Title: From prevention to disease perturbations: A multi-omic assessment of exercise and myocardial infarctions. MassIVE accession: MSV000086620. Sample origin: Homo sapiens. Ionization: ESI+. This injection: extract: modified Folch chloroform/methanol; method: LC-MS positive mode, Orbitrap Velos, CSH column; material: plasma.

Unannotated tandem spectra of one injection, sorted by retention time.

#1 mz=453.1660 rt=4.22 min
m=234.1591 i=23
m=393.1917 i=12
m=395.1120 i=26
m=396.1185 i=100
m=397.1507 i=8
m=412.1246 i=11
m=417.1812 i=9
m=421.2377 i=8
m=434.1520 i=26
m=435.1863 i=48

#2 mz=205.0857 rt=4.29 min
m=125.1308 i=6
m=205.0872 i=100

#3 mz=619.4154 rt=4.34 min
m=437.2654 i=82
m=485.1467 i=44
m=521.3615 i=37
m=543.3806 i=46
m=559.3031 i=40
m=561.2017 i=62
m=583.1880 i=33
m=601.1119 i=100
m=602.4251 i=65
m=608.8359 i=64

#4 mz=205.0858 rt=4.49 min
m=96.9465 i=6
m=126.8393 i=6
m=171.8123 i=6
m=177.0919 i=9
m=205.0876 i=100

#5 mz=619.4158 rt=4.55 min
m=437.3389 i=88
m=534.3294 i=23
m=543.4518 i=66
m=551.6469 i=33
m=559.3665 i=25
m=560.9326 i=51
m=583.2195 i=22
m=584.4039 i=25
m=601.1559 i=77
m=602.3425 i=100

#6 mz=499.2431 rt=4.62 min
m=243.2216 i=20
m=257.2466 i=16
m=371.2100 i=12
m=413.3086 i=100
m=439.1477 i=56
m=441.2452 i=36
m=454.7956 i=9
m=463.3629 i=28
m=481.2889 i=72
m=482.3508 i=29

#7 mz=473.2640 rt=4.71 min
m=257.3245 i=7
m=329.2295 i=18
m=343.2245 i=8
m=369.1887 i=8
m=386.3185 i=7
m=413.1566 i=12
m=414.2104 i=10
m=437.3948 i=24
m=455.2996 i=100
m=456.3732 i=13

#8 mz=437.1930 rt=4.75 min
m=210.2336 i=5
m=303.0856 i=100
m=377.1555 i=13
m=378.1558 i=5
m=396.1951 i=10
m=401.1337 i=9
m=418.2735 i=7
m=419.3487 i=40
m=420.3352 i=6
m=428.0836 i=5

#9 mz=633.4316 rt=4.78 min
m=357.1283 i=14
m=513.4752 i=14
m=551.1789 i=13
m=557.3660 i=19
m=570.3136 i=15
m=573.1651 i=12
m=575.2241 i=42
m=614.6729 i=18
m=615.4520 i=27
m=616.4124 i=100

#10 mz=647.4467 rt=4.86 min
m=259.1553 i=6
m=504.4228 i=4
m=509.3241 i=5
m=554.2997 i=5
m=571.4398 i=13
m=586.8063 i=5
m=589.2634 i=7
m=603.3007 i=8
m=629.4886 i=26
m=630.4656 i=100

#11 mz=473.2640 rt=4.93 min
m=119.1221 i=9
m=357.1771 i=11
m=412.4983 i=9
m=414.2097 i=16
m=415.1527 i=21
m=429.2093 i=9
m=437.4647 i=17
m=454.2227 i=21
m=455.2607 i=100
m=456.2544 i=39

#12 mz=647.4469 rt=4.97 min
m=528.8907 i=8
m=549.4053 i=8
m=565.1287 i=7
m=571.5229 i=24
m=587.3373 i=11
m=588.9349 i=9
m=611.2281 i=14
m=612.5162 i=7
m=629.3971 i=31
m=630.4779 i=100

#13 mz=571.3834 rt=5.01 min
m=229.1190 i=6
m=257.1641 i=11
m=315.2435 i=5
m=343.2348 i=4
m=427.2652 i=22
m=485.2888 i=73
m=513.3338 i=100
m=553.3674 i=6

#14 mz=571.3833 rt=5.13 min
m=229.1668 i=5
m=257.2030 i=11
m=315.2525 i=5
m=427.2856 i=23
m=485.3001 i=72
m=513.3378 i=100
m=553.3759 i=7

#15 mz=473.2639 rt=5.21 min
m=413.1494 i=14
m=414.4422 i=8
m=415.1913 i=14
m=432.0729 i=6
m=437.2023 i=19
m=454.2236 i=12
m=455.2148 i=100
m=456.1809 i=45
m=463.9796 i=9
m=464.8869 i=7

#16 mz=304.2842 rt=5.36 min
m=74.0656 i=8
m=118.0829 i=5
m=122.0608 i=100
m=256.2665 i=22
m=286.2260 i=26
m=287.1922 i=29

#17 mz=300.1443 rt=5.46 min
m=132.1354 i=13
m=168.0941 i=19
m=239.7996 i=16
m=254.2767 i=11
m=259.1536 i=25
m=271.1652 i=17
m=277.8344 i=10
m=282.3450 i=100
m=283.2783 i=39
m=291.1521 i=16

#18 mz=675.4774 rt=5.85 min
m=599.4722 i=34
m=615.3687 i=7
m=617.3093 i=11
m=637.1097 i=4
m=640.3484 i=9
m=657.4083 i=23
m=658.4382 i=100

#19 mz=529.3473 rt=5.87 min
m=90.0630 i=17
m=116.9909 i=13
m=133.0855 i=100
m=134.0896 i=17
m=168.1798 i=13
m=177.1114 i=24
m=196.8080 i=12
m=225.0500 i=13
m=254.9083 i=16
m=371.1632 i=42

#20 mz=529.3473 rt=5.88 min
m=371.2496 i=7
m=391.4500 i=6
m=469.2072 i=5
m=471.2615 i=5
m=511.3258 i=100
m=512.3815 i=61

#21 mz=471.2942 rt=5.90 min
m=171.0861 i=7
m=215.1196 i=13
m=257.1785 i=100
m=325.2342 i=7
m=385.2370 i=41
m=435.3015 i=6
m=453.3059 i=9

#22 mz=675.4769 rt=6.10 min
m=537.5264 i=8
m=590.3506 i=5
m=599.5000 i=6
m=617.1027 i=8
m=657.2720 i=12
m=658.4373 i=100

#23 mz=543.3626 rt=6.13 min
m=104.1067 i=46
m=105.1098 i=9
m=184.0733 i=100
m=185.0769 i=13
m=227.0834 i=7
m=483.1899 i=13
m=484.2382 i=4

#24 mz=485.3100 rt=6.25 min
m=171.0899 i=15
m=211.1638 i=5
m=229.1231 i=33
m=239.1490 i=5
m=257.1497 i=45
m=297.1513 i=14
m=399.2043 i=100
m=427.2341 i=72
m=449.2302 i=9
m=467.2142 i=29

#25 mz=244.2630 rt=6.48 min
m=61.9643 i=78
m=147.0625 i=39
m=148.0689 i=10
m=174.0507 i=28
m=184.0741 i=36
m=202.2260 i=100
m=209.2496 i=14
m=212.0874 i=26
m=227.2618 i=20

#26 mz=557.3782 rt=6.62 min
m=104.1067 i=29
m=133.0858 i=5
m=198.0888 i=100
m=199.0928 i=7

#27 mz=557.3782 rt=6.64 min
m=198.0572 i=87
m=371.1616 i=31
m=372.2172 i=9
m=419.3432 i=11
m=499.3436 i=7
m=521.4094 i=15
m=526.1630 i=5
m=538.4005 i=17
m=539.3641 i=100
m=540.3939 i=43

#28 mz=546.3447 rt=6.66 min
m=104.1067 i=42
m=105.1100 i=10
m=184.0732 i=100
m=185.0767 i=26
m=527.3324 i=24
m=528.3342 i=5
m=546.3450 i=10

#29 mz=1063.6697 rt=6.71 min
m=104.1066 i=58
m=184.0731 i=100
m=502.3290 i=8
m=520.3391 i=41
m=526.3284 i=8
m=544.3389 i=41

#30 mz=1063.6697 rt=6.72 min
m=502.2659 i=14
m=520.2827 i=84
m=526.2878 i=14
m=534.4047 i=6
m=542.3246 i=5
m=543.3498 i=7
m=544.2945 i=100
m=558.3004 i=7
m=623.3549 i=22
m=647.3613 i=25

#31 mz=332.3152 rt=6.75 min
m=122.0707 i=9
m=270.2663 i=100
m=314.3397 i=17
m=315.2425 i=27

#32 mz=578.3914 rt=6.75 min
m=104.1067 i=100
m=152.8659 i=6
m=184.0730 i=66
m=395.1837 i=9
m=433.4296 i=5
m=502.3276 i=8
m=511.0359 i=5
m=519.1734 i=9
m=520.3393 i=54
m=566.7906 i=6

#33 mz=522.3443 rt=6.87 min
m=104.1067 i=42
m=105.1100 i=13
m=184.0731 i=100
m=185.0766 i=37
m=186.0775 i=22
m=457.4021 i=5
m=461.2034 i=14
m=504.3343 i=9
m=522.3455 i=22

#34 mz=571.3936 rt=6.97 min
m=104.1066 i=26
m=184.0731 i=100
m=185.0766 i=13
m=552.3425 i=5

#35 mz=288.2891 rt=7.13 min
m=88.0945 i=16
m=106.0594 i=100
m=270.2842 i=12

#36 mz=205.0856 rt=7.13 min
m=102.9112 i=10
m=118.8857 i=12
m=182.7866 i=12
m=205.0895 i=100

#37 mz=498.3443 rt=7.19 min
m=184.0608 i=88
m=185.0710 i=33
m=186.0533 i=13
m=479.3455 i=100
m=480.3527 i=52

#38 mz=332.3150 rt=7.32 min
m=122.1238 i=31
m=270.2648 i=38
m=284.2809 i=100
m=314.3049 i=50
m=332.3196 i=89

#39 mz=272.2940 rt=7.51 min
m=61.9863 i=100
m=70.9858 i=31
m=230.2748 i=4

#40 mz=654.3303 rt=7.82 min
m=104.1064 i=8
m=184.0732 i=100
m=371.9870 i=7
m=463.2174 i=17
m=475.2705 i=5
m=524.2725 i=8
m=581.2496 i=5
m=635.3988 i=5
m=636.3999 i=4

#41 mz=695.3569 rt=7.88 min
m=184.0732 i=100
m=185.0773 i=9
m=304.2753 i=4
m=307.2601 i=8
m=308.2658 i=9
m=541.0269 i=4
m=541.7792 i=4
m=560.5309 i=5
m=639.3508 i=21

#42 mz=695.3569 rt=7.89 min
m=184.1007 i=87
m=307.2957 i=32
m=533.2330 i=14
m=634.3111 i=14
m=635.4014 i=12
m=637.3729 i=32
m=639.4404 i=100
m=676.2623 i=13
m=677.4523 i=47
m=678.5119 i=53

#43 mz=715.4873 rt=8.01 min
m=570.5111 i=29
m=639.3156 i=24
m=655.3837 i=76
m=656.2652 i=29
m=657.4825 i=62
m=658.3759 i=98
m=659.3126 i=27
m=679.4645 i=52
m=697.4134 i=100
m=698.5886 i=52

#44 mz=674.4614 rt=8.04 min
m=104.1072 i=15
m=184.0732 i=59
m=267.1230 i=61
m=283.3446 i=9
m=323.1852 i=86
m=415.1745 i=33
m=471.2350 i=15
m=527.2994 i=17
m=671.3762 i=54
m=672.3832 i=100

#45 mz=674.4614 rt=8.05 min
m=489.1014 i=5
m=527.2756 i=12
m=545.2047 i=98
m=583.3386 i=19
m=600.0526 i=4
m=601.2854 i=100
m=639.4063 i=28
m=655.8865 i=5
m=657.2957 i=74

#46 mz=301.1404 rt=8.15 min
m=106.0647 i=2
m=244.2634 i=4
m=272.2948 i=32
m=273.2980 i=10
m=282.2791 i=12
m=283.2824 i=4
m=301.1426 i=100

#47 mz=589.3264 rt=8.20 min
m=445.2345 i=12
m=504.3484 i=94
m=527.8368 i=12
m=529.3538 i=18
m=530.5566 i=22
m=531.3155 i=47
m=553.2645 i=21
m=570.3986 i=17
m=571.4264 i=100
m=572.5325 i=18

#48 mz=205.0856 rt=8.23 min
m=145.0908 i=100

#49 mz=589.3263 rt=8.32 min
m=504.2314 i=5
m=528.4252 i=5
m=529.2594 i=11
m=530.3163 i=87
m=531.2908 i=100
m=552.5571 i=6
m=553.3151 i=9
m=570.3118 i=10
m=571.3928 i=50
m=572.3540 i=13

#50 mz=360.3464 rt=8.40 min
m=273.3374 i=5
m=298.3709 i=66
m=300.9895 i=6
m=302.2314 i=6
m=304.2360 i=5
m=305.0102 i=5
m=324.2871 i=7
m=342.2504 i=29
m=343.2685 i=29
m=360.3432 i=100

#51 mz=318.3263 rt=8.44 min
m=299.3615 i=34
m=316.7657 i=100

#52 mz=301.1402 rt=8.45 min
m=272.2948 i=42
m=273.2981 i=5
m=282.2791 i=17
m=283.2822 i=3
m=301.1418 i=100

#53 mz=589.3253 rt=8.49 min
m=309.1104 i=8
m=339.3469 i=8
m=504.2068 i=8
m=528.2797 i=12
m=529.3049 i=18
m=530.2500 i=40
m=531.3109 i=44
m=553.3859 i=31
m=570.5001 i=41
m=571.3967 i=100

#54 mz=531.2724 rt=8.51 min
m=119.0246 i=44
m=132.9973 i=42
m=235.1256 i=70
m=243.0456 i=37
m=261.0530 i=14
m=279.0253 i=16
m=307.0367 i=69
m=397.1519 i=56
m=411.1118 i=100
m=471.2510 i=22

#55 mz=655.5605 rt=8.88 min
m=104.9921 i=5
m=301.1410 i=5
m=301.2107 i=40
m=373.1635 i=12
m=374.1918 i=10
m=375.1833 i=100
m=393.1942 i=7
m=524.3685 i=6
m=599.2538 i=4

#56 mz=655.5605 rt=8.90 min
m=301.2677 i=8
m=373.1874 i=12
m=374.1825 i=9
m=375.1325 i=100
m=521.4113 i=13
m=524.3606 i=31
m=597.4556 i=12
m=599.2877 i=9
m=637.4883 i=9
m=638.5543 i=7

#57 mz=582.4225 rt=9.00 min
m=104.1065 i=23
m=133.0843 i=4
m=184.0731 i=24
m=283.2627 i=100
m=321.2054 i=12
m=322.2088 i=16
m=506.3470 i=6
m=524.3697 i=29
m=526.2618 i=8

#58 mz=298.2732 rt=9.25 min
m=88.0597 i=97
m=100.1314 i=7
m=254.3197 i=8
m=256.2380 i=6
m=280.3000 i=59
m=281.2587 i=5
m=298.2766 i=100

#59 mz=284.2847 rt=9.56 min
m=213.2119 i=4
m=248.2379 i=56
m=249.2508 i=36
m=265.1595 i=4
m=266.2305 i=100
m=267.2376 i=61

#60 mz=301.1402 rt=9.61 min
m=245.0779 i=1
m=301.1419 i=100

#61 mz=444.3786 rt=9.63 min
m=119.0857 i=13
m=145.1049 i=19
m=152.0567 i=11
m=185.1532 i=100
m=270.2785 i=24
m=300.1446 i=53
m=311.2922 i=18
m=324.3265 i=29
m=325.3302 i=50
m=360.2485 i=16

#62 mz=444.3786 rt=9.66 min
m=324.3498 i=70
m=325.3269 i=70
m=384.1505 i=82
m=386.1130 i=57
m=387.1788 i=40
m=416.4419 i=36
m=425.4365 i=44
m=426.3987 i=100
m=427.2552 i=51
m=444.3725 i=93

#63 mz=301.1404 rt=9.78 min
m=245.0780 i=1
m=301.1416 i=100

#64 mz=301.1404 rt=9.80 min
m=240.0935 i=11
m=241.1469 i=6
m=245.1193 i=18
m=256.2343 i=5
m=273.3170 i=6
m=282.2962 i=100
m=283.2101 i=44
m=284.1673 i=4
m=291.3451 i=4

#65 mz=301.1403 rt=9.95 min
m=81.0939 i=16
m=151.0058 i=11
m=218.9625 i=33
m=240.2419 i=66
m=241.0026 i=25
m=245.1051 i=72
m=269.2353 i=10
m=282.1528 i=57
m=283.2840 i=100
m=284.2092 i=40

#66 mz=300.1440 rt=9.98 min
m=93.1143 i=10
m=199.1598 i=7
m=252.1188 i=7
m=254.1824 i=7
m=257.0782 i=8
m=259.0388 i=13
m=267.2438 i=12
m=268.3196 i=32
m=282.2252 i=100
m=283.2340 i=50

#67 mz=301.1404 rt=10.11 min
m=213.1422 i=21
m=240.2003 i=73
m=241.1558 i=30
m=242.9727 i=19
m=245.0686 i=31
m=255.2094 i=42
m=268.2843 i=23
m=282.3174 i=89
m=283.2438 i=100
m=284.2373 i=26

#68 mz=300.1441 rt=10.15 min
m=116.0859 i=8
m=177.2212 i=8
m=200.2537 i=8
m=239.2878 i=7
m=240.1327 i=16
m=264.2059 i=10
m=271.3186 i=10
m=281.1841 i=13
m=282.3024 i=100
m=283.2497 i=41

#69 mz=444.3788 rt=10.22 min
m=185.1536 i=100
m=270.2977 i=14
m=271.2844 i=8
m=311.3718 i=14
m=325.3949 i=11
m=358.9612 i=6
m=384.1143 i=14
m=385.9097 i=7
m=426.4883 i=18
m=427.3592 i=12

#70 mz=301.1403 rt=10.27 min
m=161.1737 i=16
m=240.0057 i=50
m=240.9595 i=17
m=245.1049 i=60
m=255.1762 i=15
m=272.3300 i=46
m=273.2800 i=16
m=282.2966 i=87
m=283.1932 i=100
m=284.1808 i=15

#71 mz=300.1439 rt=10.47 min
m=240.0038 i=6
m=253.9655 i=5
m=272.3225 i=14
m=282.2409 i=100
m=283.0144 i=16

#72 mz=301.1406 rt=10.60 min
m=240.1951 i=8
m=241.1000 i=7
m=245.0573 i=9
m=255.1391 i=8
m=259.1516 i=7
m=268.2614 i=100
m=269.2809 i=23
m=282.2640 i=24
m=283.2674 i=18

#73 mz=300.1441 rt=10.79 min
m=168.1574 i=10
m=197.1590 i=14
m=240.0146 i=15
m=241.0668 i=7
m=254.1894 i=12
m=255.1782 i=18
m=259.0204 i=7
m=264.0401 i=10
m=282.2521 i=100
m=283.1982 i=48

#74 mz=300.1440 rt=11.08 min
m=188.1392 i=9
m=228.2829 i=10
m=233.2486 i=8
m=240.1144 i=25
m=241.0589 i=14
m=241.9934 i=17
m=246.2217 i=10
m=254.1418 i=10
m=282.2489 i=58
m=283.2201 i=100

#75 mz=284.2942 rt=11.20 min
m=100.1147 i=23
m=102.0746 i=100
m=130.1658 i=21
m=158.2042 i=25
m=186.2254 i=18
m=200.2196 i=42
m=214.2115 i=23
m=242.2384 i=16
m=266.2661 i=53
m=267.2551 i=29

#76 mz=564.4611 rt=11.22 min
m=270.2450 i=100
m=288.2996 i=4
m=321.1595 i=24
m=545.5595 i=6
m=546.4358 i=48
m=547.3412 i=16

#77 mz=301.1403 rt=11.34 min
m=169.1681 i=23
m=170.8788 i=32
m=189.2089 i=64
m=203.1836 i=27
m=227.8137 i=28
m=241.1241 i=31
m=243.0309 i=36
m=245.1812 i=100
m=282.2606 i=58
m=283.1784 i=85

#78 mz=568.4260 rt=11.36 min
m=338.2891 i=38
m=430.3192 i=10
m=476.3464 i=100
m=550.4626 i=6

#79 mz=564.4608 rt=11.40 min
m=270.2366 i=100
m=321.1330 i=22
m=546.4389 i=40
m=547.3428 i=8

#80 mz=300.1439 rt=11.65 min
m=168.1781 i=18
m=198.9989 i=9
m=240.0484 i=74
m=242.1066 i=14
m=243.2790 i=10
m=244.2880 i=11
m=258.2721 i=26
m=264.0699 i=12
m=282.3037 i=38
m=283.2873 i=100

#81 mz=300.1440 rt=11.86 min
m=111.0302 i=7
m=184.1537 i=12
m=199.9488 i=10
m=213.1501 i=9
m=240.2446 i=26
m=258.1099 i=28
m=263.0216 i=10
m=265.2099 i=10
m=282.2163 i=74
m=283.2562 i=100

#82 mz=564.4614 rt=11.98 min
m=270.2738 i=100
m=321.1987 i=21
m=546.4612 i=39

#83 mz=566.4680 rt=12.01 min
m=270.2796 i=62
m=271.2826 i=64
m=272.2859 i=7
m=321.2066 i=15
m=322.2100 i=20
m=323.2124 i=3
m=547.4567 i=15
m=548.4597 i=4
m=564.4619 i=10
m=566.4688 i=100

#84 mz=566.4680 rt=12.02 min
m=321.3771 i=28
m=322.3401 i=34
m=547.5104 i=100
m=548.5533 i=13

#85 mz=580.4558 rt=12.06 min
m=270.2898 i=100
m=288.2972 i=4
m=302.2630 i=5
m=337.1771 i=6
m=506.3372 i=7
m=524.4599 i=5
m=534.4936 i=5
m=561.5378 i=8
m=562.4625 i=35
m=563.4285 i=6

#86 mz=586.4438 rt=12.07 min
m=270.2786 i=100
m=527.3459 i=12
m=586.4431 i=64

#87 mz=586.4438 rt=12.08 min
m=270.2646 i=100
m=271.2550 i=6
m=527.3720 i=16

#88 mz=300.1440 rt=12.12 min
m=199.0422 i=18
m=214.9945 i=15
m=226.1938 i=17
m=240.1431 i=23
m=240.9996 i=14
m=255.1006 i=17
m=264.2683 i=34
m=281.2643 i=23
m=282.1887 i=100
m=283.1794 i=96

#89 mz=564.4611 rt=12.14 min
m=270.2533 i=100
m=321.1778 i=22
m=546.4090 i=43

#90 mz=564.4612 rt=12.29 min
m=270.2632 i=100
m=270.8799 i=4
m=321.1506 i=35
m=382.2267 i=9
m=546.4281 i=48

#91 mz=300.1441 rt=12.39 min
m=209.1645 i=17
m=214.9566 i=16
m=239.9478 i=61
m=242.1375 i=28
m=254.2483 i=40
m=256.2583 i=19
m=258.1289 i=39
m=272.3094 i=64
m=282.2565 i=100
m=283.1485 i=90

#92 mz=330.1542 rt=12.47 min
m=145.1181 i=23
m=186.1714 i=32
m=253.7342 i=16
m=269.1373 i=13
m=270.1500 i=31
m=271.3001 i=15
m=272.3217 i=18
m=294.1982 i=16
m=312.3466 i=100
m=313.2104 i=45

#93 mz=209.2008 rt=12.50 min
m=139.1218 i=10
m=148.9893 i=100
m=167.0004 i=50
m=191.0352 i=87

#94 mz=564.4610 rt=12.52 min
m=270.2640 i=99
m=321.1801 i=29
m=382.2149 i=5
m=546.4260 i=45
m=564.4530 i=100

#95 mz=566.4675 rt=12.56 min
m=270.2796 i=48
m=271.2827 i=52
m=272.2861 i=5
m=321.2066 i=16
m=322.2099 i=21
m=323.2125 i=3
m=383.2628 i=4
m=547.4567 i=15
m=548.4600 i=3
m=566.4688 i=100

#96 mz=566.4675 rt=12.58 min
m=270.3394 i=92
m=271.2771 i=100
m=272.2229 i=9
m=321.2354 i=24
m=322.2057 i=33
m=383.2197 i=6
m=547.4271 i=76
m=548.4122 i=16

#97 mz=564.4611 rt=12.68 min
m=270.2531 i=100
m=321.1835 i=28
m=382.2607 i=5
m=508.4207 i=9
m=546.4778 i=41
m=547.3619 i=7

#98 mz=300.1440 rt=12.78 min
m=213.1725 i=11
m=215.0656 i=13
m=226.2714 i=31
m=230.2190 i=22
m=240.0269 i=60
m=258.9904 i=20
m=265.3156 i=13
m=272.2980 i=39
m=282.3316 i=100
m=283.2937 i=58

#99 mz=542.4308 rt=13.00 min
m=271.2813 i=100
m=272.2039 i=10
m=297.1911 i=6
m=298.1556 i=7

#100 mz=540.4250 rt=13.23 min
m=270.2344 i=100
m=297.1387 i=12

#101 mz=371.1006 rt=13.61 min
m=149.0448 i=8
m=266.9988 i=99
m=281.0509 i=14
m=285.0094 i=93
m=299.0617 i=6
m=339.0377 i=5
m=355.0697 i=100

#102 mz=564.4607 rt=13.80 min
m=265.1469 i=8
m=270.2597 i=100
m=508.3502 i=22
m=546.4082 i=14

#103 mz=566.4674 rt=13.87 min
m=221.1173 i=13
m=222.1206 i=8
m=265.1436 i=15
m=266.1470 i=12
m=270.2791 i=97
m=271.2823 i=100
m=272.2854 i=6
m=509.4025 i=24
m=547.4556 i=10
m=566.4684 i=60

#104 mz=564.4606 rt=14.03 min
m=265.1933 i=7
m=270.3104 i=92
m=507.5363 i=12
m=508.4311 i=100
m=536.4849 i=5
m=546.4987 i=21

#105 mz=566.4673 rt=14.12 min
m=265.1438 i=10
m=266.1472 i=9
m=270.2793 i=78
m=271.2824 i=82
m=451.3251 i=8
m=508.3968 i=20
m=509.4025 i=60
m=510.4056 i=12
m=547.4561 i=11
m=566.4684 i=100

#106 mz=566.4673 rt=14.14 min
m=265.1839 i=6
m=266.2048 i=5
m=270.3257 i=61
m=271.2907 i=62
m=272.2895 i=6
m=508.4833 i=25
m=509.4525 i=100
m=510.4021 i=20
m=547.4833 i=24
m=548.4961 i=5

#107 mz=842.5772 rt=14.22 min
m=184.0730 i=100
m=659.4585 i=7

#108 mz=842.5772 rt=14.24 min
m=722.5070 i=34
m=757.2949 i=42
m=779.5219 i=29
m=782.3499 i=48
m=783.5208 i=79
m=784.4450 i=28
m=798.8370 i=42
m=806.5873 i=56
m=823.8294 i=45
m=824.6039 i=100

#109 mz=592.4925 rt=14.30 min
m=298.3272 i=83
m=321.1873 i=15
m=574.4912 i=28
m=592.4938 i=100

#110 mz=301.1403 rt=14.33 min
m=151.1317 i=21
m=171.0087 i=50
m=209.1516 i=18
m=219.0885 i=27
m=237.1150 i=18
m=243.1773 i=26
m=245.1677 i=93
m=258.2532 i=25
m=282.1959 i=38
m=283.2507 i=100

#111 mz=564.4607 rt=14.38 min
m=265.1452 i=13
m=270.2703 i=100
m=508.3768 i=34
m=546.4307 i=20
m=564.4572 i=34

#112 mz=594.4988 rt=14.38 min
m=104.1068 i=3
m=298.3106 i=53
m=299.3138 i=63
m=300.3169 i=6
m=321.2062 i=14
m=322.2096 i=17
m=575.4865 i=16
m=576.4907 i=4
m=594.4995 i=100

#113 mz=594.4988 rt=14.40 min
m=298.3286 i=81
m=299.2878 i=100
m=300.2469 i=11
m=321.2276 i=16
m=322.2087 i=18
m=575.4854 i=57
m=576.4555 i=18

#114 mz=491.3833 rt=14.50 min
m=219.1753 i=7
m=226.2529 i=100
m=227.2563 i=19
m=242.2480 i=17
m=243.2514 i=7
m=244.2635 i=19
m=291.1951 i=18
m=371.1638 i=5
m=472.4135 i=61
m=473.4174 i=27

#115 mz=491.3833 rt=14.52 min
m=226.2846 i=42
m=227.2770 i=8
m=244.2426 i=7
m=291.1776 i=6
m=430.8824 i=6
m=433.3422 i=8
m=455.2673 i=10
m=472.3445 i=100
m=473.4934 i=78
m=482.7916 i=9

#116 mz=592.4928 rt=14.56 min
m=298.2769 i=100
m=299.2674 i=5
m=321.1735 i=30
m=382.2593 i=8
m=574.4736 i=45
m=575.4310 i=6

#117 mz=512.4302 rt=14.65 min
m=213.0743 i=5
m=269.1489 i=11
m=270.2581 i=100
m=495.3856 i=4

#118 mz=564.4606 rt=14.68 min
m=237.1329 i=5
m=265.1282 i=12
m=270.2278 i=100
m=507.4883 i=12
m=508.3981 i=74
m=536.4715 i=5
m=546.4449 i=28
